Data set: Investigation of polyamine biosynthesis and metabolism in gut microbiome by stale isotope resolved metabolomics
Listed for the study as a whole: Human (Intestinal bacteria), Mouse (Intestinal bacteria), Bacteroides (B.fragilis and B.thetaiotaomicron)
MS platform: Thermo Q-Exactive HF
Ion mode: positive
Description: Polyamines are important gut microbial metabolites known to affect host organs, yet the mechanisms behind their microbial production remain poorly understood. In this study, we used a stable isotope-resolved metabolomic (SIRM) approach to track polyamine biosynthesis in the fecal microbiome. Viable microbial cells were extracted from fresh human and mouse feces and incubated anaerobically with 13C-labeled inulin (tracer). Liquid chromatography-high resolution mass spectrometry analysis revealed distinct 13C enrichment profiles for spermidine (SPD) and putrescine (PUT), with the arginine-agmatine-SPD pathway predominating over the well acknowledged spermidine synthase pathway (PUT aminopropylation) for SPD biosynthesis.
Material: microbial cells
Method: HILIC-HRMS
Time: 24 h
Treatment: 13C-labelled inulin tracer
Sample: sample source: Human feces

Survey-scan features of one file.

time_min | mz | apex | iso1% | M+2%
15.06 | 358.2000 | 2.0e6 | - | -
15.06 | 129.1023 | 1.3e6 | - | -
15.06 | 169.0946 | 1.1e6 | - | -
15.06 | 151.1260 | 1.1e6 | - | -
15.06 | 148.1716 | 1.0e6 | - | -
15.06 | 60.0452 | 9.9e5 | - | -
15.06 | 293.2179 | 9.5e5 | - | -
15.06 | 152.1294 | 9.3e5 | - | -
15.06 | 148.1097 | 8.7e5 | - | -
15.06 | 88.0947 | 6.4e5 | - | -
15.06 | 100.0760 | 6.4e5 | - | -
15.06 | 160.1717 | 4.2e5 | - | -
15.06 | 117.1024 | 3.6e5 | - | -
15.06 | 82.0657 | 3.0e5 | - | -
15.06 | 265.1307 | 2.9e5 | 26 | -
15.06 | 85.0653 | 2.5e5 | - | -
15.06 | 102.1246 | 2.1e5 | - | -
15.06 | 143.0814 | 2.1e5 | - | -
15.09 | 85.0847 | 9.3e5 | - | -
15.09 | 147.1174 | 4.6e5 | - | -
15.10 | 73.0655 | 2.2e6 | - | -
15.11 | 136.0214 | 1.8e6 | - | -
15.11 | 129.0739 | 8.2e5 | 16 | 7
15.11 | 139.1116 | 7.8e5 | - | -
15.11 | 143.1066 | 3.7e5 | - | -
15.11 | 134.0996 | 2.4e5 | - | -
15.11 | 191.1024 | 2.1e5 | - | -
15.12 | 85.0846 | 1.3e6 | - | -
15.15 | 407.1622 | 5.2e5 | 13 | 7
15.17 | 139.1116 | 7.5e5 | - | -
15.17 | 153.1272 | 5.8e5 | 12 | -
15.17 | 144.0654 | 4.1e5 | 3 | -
15.17 | 372.1007 | 2.2e5 | - | -
15.18 | 73.0655 | 2.2e6 | - | -
15.18 | 99.0920 | 2.0e6 | - | -
15.19 | 129.1022 | 3.7e5 | - | -
15.19 | 151.1261 | 3.4e5 | - | -
15.19 | 143.0814 | 2.3e5 | - | -
15.20 | 521.1070 | 5.4e5 | - | -
15.20 | 99.0921 | 1.2e6 | - | -
